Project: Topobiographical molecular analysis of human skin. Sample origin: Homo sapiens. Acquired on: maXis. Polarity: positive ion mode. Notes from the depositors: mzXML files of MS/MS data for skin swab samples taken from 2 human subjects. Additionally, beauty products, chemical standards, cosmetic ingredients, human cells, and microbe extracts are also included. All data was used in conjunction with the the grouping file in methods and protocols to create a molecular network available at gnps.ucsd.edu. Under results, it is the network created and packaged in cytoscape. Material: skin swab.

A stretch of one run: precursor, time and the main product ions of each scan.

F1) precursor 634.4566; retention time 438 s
```text
105.034(3)
107.089(3)
141.089(2)
147.120(2)
177.097(4)
183.110(3)
185.047(2)
189.159(2)
228.184(3)
241.197(2)
265.170(3)
327.251(3)
595.437(3)
613.473(4)
624.400(3)
631.080(3)
631.503(5)
634.455(100)
```

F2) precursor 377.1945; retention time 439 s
```text
105.032(50)
111.042(6)
123.043(7)
177.089(100)
178.091(8)
183.098(14)
204.080(13)
232.073(17)
235.122(5)
250.085(33)
251.043(6)
251.085(8)
375.210(5)
375.284(5)
377.194(92)
```

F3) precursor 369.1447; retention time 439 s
```text
105.033(17)
123.042(4)
160.989(2)
167.000(2)
177.041(2)
177.090(17)
178.091(3)
178.995(3)
203.023(3)
239.057(3)
257.065(4)
269.067(3)
275.081(5)
307.047(2)
343.090(2)
361.098(5)
362.105(2)
369.145(100)
```

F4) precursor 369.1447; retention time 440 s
```text
105.032(20)
147.115(7)
177.091(24)
227.182(8)
232.080(7)
239.058(11)
240.056(7)
257.070(11)
261.058(14)
289.137(7)
320.182(7)
325.300(7)
345.102(8)
361.097(10)
366.134(15)
367.139(15)
367.259(8)
369.144(100)
```

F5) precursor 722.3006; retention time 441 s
```text
105.032(100)
111.041(23)
129.050(25)
177.089(92)
178.092(50)
185.131(16)
283.258(38)
377.196(29)
379.199(24)
381.106(22)
399.181(26)
423.186(22)
435.234(17)
507.369(17)
579.303(20)
599.279(26)
719.437(19)
720.633(18)
```

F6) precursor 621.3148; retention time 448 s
```text
105.033(11)
147.112(3)
177.090(13)
233.076(14)
279.161(3)
287.066(3)
305.085(3)
309.172(3)
309.271(4)
338.108(4)
399.183(5)
411.369(3)
417.182(10)
418.201(5)
421.254(3)
601.034(3)
619.422(3)
621.315(100)
```

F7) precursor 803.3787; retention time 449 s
```text
251.045(18)
252.046(7)
253.051(4)
273.027(6)
392.203(4)
413.182(100)
414.187(30)
415.192(4)
```

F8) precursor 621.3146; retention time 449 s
```text
105.033(11)
123.043(5)
129.051(2)
177.090(9)
233.076(15)
234.083(3)
281.124(3)
345.133(3)
377.195(4)
378.197(3)
379.196(3)
411.360(3)
413.183(3)
417.188(5)
418.198(4)
461.180(3)
618.283(3)
621.316(100)
```

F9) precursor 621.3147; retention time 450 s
```text
105.034(10)
111.041(3)
112.045(3)
129.050(2)
177.090(9)
178.094(4)
233.079(11)
378.193(3)
379.200(3)
399.179(3)
411.368(3)
417.185(5)
418.186(2)
617.793(4)
618.794(3)
619.298(3)
619.419(3)
621.315(100)
```

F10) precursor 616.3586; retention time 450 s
```text
105.033(21)
111.041(10)
123.044(6)
177.090(38)
178.092(10)
201.109(10)
203.016(8)
273.172(6)
275.081(6)
377.195(100)
378.196(30)
401.212(7)
405.239(18)
477.297(8)
500.249(10)
599.337(15)
600.324(7)
613.412(8)
```

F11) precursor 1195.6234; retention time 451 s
```text
111.044(13)
177.089(36)
201.112(40)
255.159(13)
273.027(47)
273.168(32)
377.195(23)
401.215(17)
413.184(100)
414.187(35)
473.275(14)
577.302(12)
601.323(13)
803.381(43)
804.386(32)
1001.518(14)
1177.627(14)
1195.632(16)
```

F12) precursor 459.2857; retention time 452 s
```text
141.091(7)
141.112(8)
145.122(81)
146.121(6)
175.014(19)
201.033(6)
201.141(7)
263.064(10)
269.235(5)
313.271(6)
319.128(100)
320.129(21)
321.268(5)
440.371(6)
441.338(7)
457.256(14)
457.326(14)
459.289(39)
```

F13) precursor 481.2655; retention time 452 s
```text
145.108(6)
151.072(6)
157.100(6)
193.121(7)
205.089(6)
210.113(6)
223.101(6)
251.047(11)
263.240(6)
341.111(12)
391.209(6)
413.179(7)
427.358(10)
445.337(6)
466.380(6)
478.330(6)
478.402(7)
481.266(100)
```

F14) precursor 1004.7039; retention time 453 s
```text
98.968(7)
109.103(7)
133.084(13)
157.120(7)
169.085(7)
191.114(7)
211.112(7)
245.159(7)
309.278(80)
310.282(19)
365.130(9)
390.113(7)
402.186(8)
660.385(8)
790.764(9)
987.675(22)
1001.605(8)
1004.707(100)
```

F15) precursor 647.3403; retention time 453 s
```text
104.046(6)
149.060(6)
151.113(10)
152.080(6)
239.173(6)
261.111(10)
266.103(6)
337.102(28)
351.284(6)
391.811(6)
419.326(6)
427.348(7)
429.298(6)
527.388(27)
528.393(7)
645.418(11)
645.462(8)
647.340(100)
```

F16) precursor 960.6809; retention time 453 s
```text
133.084(5)
143.091(5)
289.192(5)
295.186(5)
309.155(5)
309.277(78)
309.330(5)
310.282(27)
317.297(6)
327.254(6)
443.213(5)
481.263(7)
485.391(5)
719.940(5)
934.929(7)
943.640(8)
958.594(6)
960.685(100)
```

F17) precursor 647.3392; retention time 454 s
```text
119.083(10)
142.937(11)
144.092(8)
195.061(9)
237.070(9)
258.121(8)
261.105(12)
275.189(8)
337.102(45)
338.106(9)
357.219(10)
527.396(22)
528.388(10)
556.264(10)
567.394(10)
567.445(9)
645.430(8)
647.338(100)
```

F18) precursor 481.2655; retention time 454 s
```text
97.102(6)
105.066(6)
133.099(6)
137.096(6)
163.146(6)
177.091(6)
183.135(7)
188.102(7)
247.128(6)
267.152(6)
300.057(6)
309.276(8)
310.279(11)
321.311(9)
341.116(9)
461.368(7)
479.382(8)
481.266(100)
```

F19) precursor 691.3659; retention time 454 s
```text
125.093(4)
164.110(4)
221.077(4)
239.084(4)
265.100(4)
349.197(5)
353.083(5)
377.194(5)
571.414(27)
572.420(9)
590.435(4)
611.464(5)
627.369(5)
656.458(5)
683.956(5)
688.449(4)
689.486(8)
691.366(100)
```

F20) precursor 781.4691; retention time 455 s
```text
139.077(8)
177.087(11)
227.122(8)
251.046(30)
288.144(9)
351.087(8)
388.183(8)
397.388(8)
439.321(8)
451.303(8)
570.709(8)
659.479(30)
660.477(10)
689.431(9)
743.522(8)
745.527(9)
779.424(56)
781.466(100)
```

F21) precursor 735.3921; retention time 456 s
```text
169.103(5)
211.135(4)
227.131(4)
239.081(5)
251.050(4)
337.105(8)
615.441(15)
616.445(7)
633.441(4)
634.459(7)
634.505(4)
635.457(4)
655.497(4)
656.496(6)
732.410(5)
733.504(4)
733.575(4)
735.396(100)
```

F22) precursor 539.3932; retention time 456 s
```text
105.032(23)
177.089(100)
177.149(6)
178.092(8)
199.167(71)
200.172(10)
200.207(6)
209.112(10)
259.154(6)
269.154(7)
311.259(8)
377.187(24)
378.201(10)
385.116(8)
399.272(11)
400.273(7)
505.353(8)
539.391(30)
```

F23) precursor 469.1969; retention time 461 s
```text
105.099(40)
111.149(8)
123.119(16)
177.202(100)
178.206(8)
275.255(17)
361.318(19)
379.346(22)
385.363(12)
427.469(18)
439.434(11)
449.665(38)
450.670(31)
451.672(13)
457.462(22)
466.708(26)
466.832(10)
467.656(10)
```

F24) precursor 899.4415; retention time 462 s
```text
105.065(27)
111.079(5)
123.082(7)
177.146(100)
178.150(17)
183.158(5)
201.178(5)
377.314(59)
378.316(15)
577.482(40)
578.484(14)
705.567(9)
777.650(10)
778.654(4)
```

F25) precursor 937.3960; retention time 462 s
```text
177.142(55)
177.166(66)
231.134(63)
234.124(63)
279.272(100)
323.148(55)
339.224(55)
409.472(55)
460.455(55)
469.502(68)
469.843(58)
559.530(55)
591.478(68)
611.767(63)
623.568(66)
643.639(58)
933.908(68)
935.875(66)
```

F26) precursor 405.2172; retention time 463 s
```text
89.089(8)
111.153(7)
117.109(7)
131.129(7)
152.107(9)
175.070(8)
195.186(14)
196.188(10)
215.094(19)
221.271(10)
233.110(19)
244.204(10)
251.125(100)
252.129(32)
269.142(12)
368.831(7)
371.149(8)
396.372(7)
```

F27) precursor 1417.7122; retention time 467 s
```text
177.088(4)
183.099(2)
201.109(3)
255.156(2)
377.194(2)
378.198(3)
401.215(5)
577.297(2)
779.416(2)
841.414(2)
842.438(2)
1145.542(2)
1295.682(2)
1412.747(2)
1413.758(4)
1414.767(4)
1415.784(2)
1417.710(100)
```

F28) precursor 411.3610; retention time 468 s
```text
95.069(3)
95.085(3)
105.070(4)
107.046(3)
107.088(5)
133.100(5)
145.100(4)
149.128(3)
159.113(6)
177.089(8)
203.183(3)
211.155(3)
251.048(3)
253.200(4)
357.238(3)
395.355(5)
396.413(8)
411.360(100)
```

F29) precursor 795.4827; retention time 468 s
```text
101.055(6)
111.047(4)
133.100(5)
147.038(4)
159.113(4)
169.085(4)
173.116(4)
181.093(4)
209.116(4)
296.174(4)
309.162(4)
365.134(5)
437.364(7)
547.892(4)
791.527(5)
793.498(4)
793.537(10)
795.489(100)
```

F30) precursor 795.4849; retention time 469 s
```text
101.064(4)
111.044(4)
129.053(4)
153.124(6)
163.067(4)
184.075(7)
267.161(5)
287.183(5)
365.135(5)
370.216(4)
480.345(4)
577.305(7)
669.327(7)
669.363(7)
735.563(4)
791.504(4)
793.565(5)
795.485(100)
```

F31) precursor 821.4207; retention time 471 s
```text
105.030(5)
177.090(16)
255.157(6)
295.145(5)
345.129(5)
377.184(4)
399.175(4)
423.200(3)
441.201(3)
495.258(3)
545.247(3)
577.315(6)
578.296(7)
599.282(21)
600.285(7)
617.289(17)
618.298(11)
821.419(100)
```

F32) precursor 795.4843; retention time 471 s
```text
147.069(4)
201.108(7)
218.052(3)
255.117(5)
273.165(3)
365.136(5)
509.301(8)
575.407(4)
577.298(11)
578.282(6)
630.347(4)
669.338(8)
755.480(4)
784.993(4)
791.506(5)
792.557(4)
793.562(59)
795.484(100)
```

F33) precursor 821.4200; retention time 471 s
```text
105.031(5)
111.040(4)
177.089(12)
241.108(4)
255.166(4)
287.068(6)
399.176(4)
417.177(4)
477.239(4)
484.238(5)
527.219(5)
578.302(5)
599.286(25)
600.280(8)
617.295(20)
618.304(11)
818.555(5)
821.422(100)
```

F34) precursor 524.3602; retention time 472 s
```text
93.070(16)
105.034(13)
127.076(16)
178.090(13)
207.133(16)
227.125(33)
245.134(26)
252.119(15)
283.044(14)
325.254(14)
339.285(41)
508.416(14)
509.384(36)
514.497(16)
521.211(19)
522.218(28)
522.343(16)
524.361(100)
```

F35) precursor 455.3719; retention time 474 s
```text
93.070(4)
97.102(5)
107.085(4)
109.100(5)
115.110(4)
121.103(4)
141.115(4)
143.107(4)
159.120(4)
174.125(4)
199.135(8)
203.174(4)
239.235(13)
240.235(4)
313.270(6)
323.252(6)
361.328(8)
455.372(100)
```

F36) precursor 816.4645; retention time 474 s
```text
105.032(11)
111.044(27)
177.090(36)
255.153(8)
365.144(6)
383.203(7)
397.230(6)
559.235(7)
577.301(100)
578.301(23)
579.312(15)
599.281(12)
617.288(12)
659.271(10)
799.436(22)
800.445(15)
813.488(7)
816.465(8)
```

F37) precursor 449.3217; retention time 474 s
```text
115.076(7)
121.094(7)
149.091(8)
163.077(7)
175.010(8)
177.089(14)
182.046(7)
193.103(7)
197.094(8)
223.107(8)
243.155(9)
314.181(7)
326.711(9)
333.263(7)
344.344(7)
433.373(7)
447.319(10)
449.323(100)
```

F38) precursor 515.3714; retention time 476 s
```text
173.129(15)
177.087(34)
187.146(20)
189.161(14)
191.177(34)
201.158(14)
205.155(14)
217.193(14)
247.168(19)
313.268(23)
395.327(36)
396.325(21)
423.324(17)
437.337(27)
455.353(26)
481.337(17)
513.358(15)
515.370(100)
```

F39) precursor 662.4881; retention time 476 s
```text
107.083(7)
145.119(5)
212.112(4)
227.200(5)
233.172(4)
253.741(5)
257.189(4)
289.239(4)
310.118(4)
419.358(4)
441.373(4)
541.397(5)
641.499(5)
658.541(12)
659.435(6)
659.530(5)
660.524(4)
662.488(100)
```

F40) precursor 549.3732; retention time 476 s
```text
133.098(7)
141.108(6)
141.127(7)
145.096(7)
157.128(5)
163.073(6)
177.094(6)
181.082(6)
205.154(6)
239.149(7)
337.168(6)
449.385(7)
472.352(6)
511.376(6)
536.997(6)
547.134(6)
547.360(11)
549.373(100)
```

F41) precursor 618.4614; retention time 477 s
```text
107.079(3)
233.193(3)
244.173(3)
261.109(4)
293.178(3)
297.171(3)
307.158(3)
317.172(3)
319.187(3)
358.355(3)
359.345(3)
457.295(3)
565.435(3)
599.511(3)
614.513(4)
615.514(4)
616.533(4)
618.463(100)
```

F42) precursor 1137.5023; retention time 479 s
```text
163.080(5)
167.077(5)
177.089(5)
195.125(4)
199.128(5)
205.100(5)
295.244(5)
309.280(4)
367.319(4)
368.219(4)
377.192(4)
483.321(5)
549.457(4)
579.740(5)
615.267(4)
806.478(4)
1135.730(5)
1137.502(100)
```

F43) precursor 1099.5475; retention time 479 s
```text
105.033(14)
111.042(12)
177.090(100)
178.092(28)
183.101(9)
201.115(8)
309.284(6)
377.194(61)
378.199(21)
577.303(42)
578.299(17)
705.347(5)
777.401(34)
778.410(21)
905.456(8)
923.469(8)
977.503(11)
978.510(5)
```

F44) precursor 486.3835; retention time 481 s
```text
105.031(3)
123.052(2)
177.089(3)
215.130(2)
225.074(3)
405.355(4)
453.357(4)
484.396(3)
486.383(100)
```

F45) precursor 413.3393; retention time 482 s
```text
93.072(7)
107.083(11)
139.037(9)
163.147(8)
177.090(15)
177.162(11)
191.182(8)
253.250(8)
273.027(9)
275.270(21)
369.359(10)
371.264(9)
385.347(17)
386.339(8)
395.374(8)
396.422(14)
411.360(100)
413.339(35)
```

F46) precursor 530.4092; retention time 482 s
```text
95.082(16)
105.072(16)
151.108(15)
159.111(17)
191.111(15)
197.230(16)
206.941(15)
227.127(25)
272.156(15)
327.289(21)
342.185(17)
369.337(15)
428.269(17)
494.381(18)
497.389(24)
511.406(21)
528.435(32)
530.402(100)
```

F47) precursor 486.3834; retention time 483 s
```text
99.081(10)
105.031(14)
119.086(9)
133.066(9)
181.128(10)
211.098(12)
215.129(10)
225.069(13)
233.123(9)
255.098(9)
313.273(11)
314.798(9)
449.315(9)
453.360(9)
466.382(9)
467.373(13)
469.394(14)
486.383(100)
```

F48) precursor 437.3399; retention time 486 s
```text
95.083(12)
117.068(5)
120.092(5)
131.085(7)
145.102(7)
159.112(7)
165.948(6)
170.105(6)
172.116(6)
187.103(6)
195.116(7)
201.136(6)
233.135(5)
251.182(7)
278.198(5)
419.374(9)
422.364(7)
437.339(100)
```

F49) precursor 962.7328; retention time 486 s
```text
99.085(8)
133.098(8)
167.108(7)
173.155(11)
231.194(10)
289.233(10)
347.271(10)
493.342(7)
500.386(8)
505.345(10)
523.309(10)
537.372(8)
539.436(7)
801.437(10)
815.520(7)
959.658(13)
960.317(7)
962.734(100)
```

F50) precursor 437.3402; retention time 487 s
```text
105.070(5)
123.111(4)
133.102(4)
149.094(6)
151.101(5)
159.078(4)
173.128(7)
191.177(5)
201.122(4)
230.976(5)
231.145(5)
281.194(5)
283.255(6)
295.148(5)
295.200(5)
391.331(5)
435.242(4)
437.339(100)
```

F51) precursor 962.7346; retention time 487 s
```text
93.070(6)
117.086(7)
173.153(15)
217.175(6)
289.235(10)
393.367(6)
485.296(9)
500.389(9)
506.351(7)
569.361(7)
620.391(6)
623.346(6)
626.328(6)
959.615(9)
959.664(8)
960.589(6)
960.675(8)
962.739(100)
```

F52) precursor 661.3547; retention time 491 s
```text
134.098(7)
141.110(7)
169.088(7)
227.204(7)
309.278(13)
313.274(9)
361.265(8)
377.205(8)
467.374(10)
497.383(8)
507.403(17)
541.404(9)
542.406(11)
557.398(10)
624.439(8)
659.439(8)
659.476(16)
661.356(100)
```

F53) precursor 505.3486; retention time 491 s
```text
141.110(5)
143.034(4)
177.133(4)
196.135(5)
199.131(7)
205.077(5)
209.111(5)
223.098(4)
225.145(5)
229.146(5)
309.275(7)
359.255(4)
365.123(5)
405.269(4)
467.233(5)
497.786(4)
502.263(5)
505.348(100)
```

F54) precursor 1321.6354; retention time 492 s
```text
105.032(2)
177.089(10)
178.092(3)
201.112(3)
377.194(7)
378.200(3)
379.198(2)
578.304(2)
745.338(2)
799.389(3)
945.443(3)
946.456(2)
1199.608(2)
1316.677(2)
1317.684(6)
1318.689(5)
1319.689(2)
1321.635(100)
```

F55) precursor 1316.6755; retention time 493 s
```text
105.032(32)
111.043(16)
129.051(7)
177.090(65)
178.090(9)
183.101(17)
201.110(42)
255.157(23)
377.194(86)
378.198(24)
379.200(9)
383.204(10)
401.219(11)
577.302(17)
711.364(8)
777.401(9)
1200.599(9)
1316.683(100)
```

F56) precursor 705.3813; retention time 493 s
```text
227.132(4)
237.076(5)
309.128(5)
343.152(9)
365.135(48)
366.139(24)
367.134(5)
395.341(4)
405.289(4)
453.245(4)
585.431(24)
586.439(10)
604.440(8)
605.448(4)
691.487(4)
703.448(5)
703.628(5)
705.383(100)
```

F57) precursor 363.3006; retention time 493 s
```text
105.031(46)
106.039(9)
107.036(11)
109.067(11)
141.157(11)
151.076(11)
163.073(100)
164.078(31)
165.073(9)
201.156(10)
243.096(24)
255.171(9)
279.097(11)
320.232(11)
329.693(12)
```

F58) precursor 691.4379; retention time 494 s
```text
123.085(3)
125.094(4)
209.077(7)
227.126(13)
365.132(4)
379.248(3)
397.216(10)
398.222(6)
399.229(3)
414.220(3)
415.231(6)
416.230(4)
483.363(10)
484.377(3)
653.454(8)
687.487(3)
689.447(7)
691.437(100)
```

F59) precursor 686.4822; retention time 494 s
```text
123.080(37)
125.094(41)
227.126(100)
397.218(73)
398.217(23)
413.216(93)
414.219(24)
415.232(60)
481.352(26)
483.366(66)
484.369(28)
603.441(78)
604.447(60)
651.444(42)
653.458(64)
654.463(27)
669.453(46)
686.485(53)
```

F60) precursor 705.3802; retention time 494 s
```text
95.050(4)
97.069(5)
105.031(5)
155.133(4)
261.146(7)
283.262(5)
309.120(5)
365.134(60)
366.141(13)
453.268(6)
585.432(33)
586.439(5)
604.450(5)
691.358(5)
703.433(5)
703.480(7)
703.495(6)
705.381(100)
```
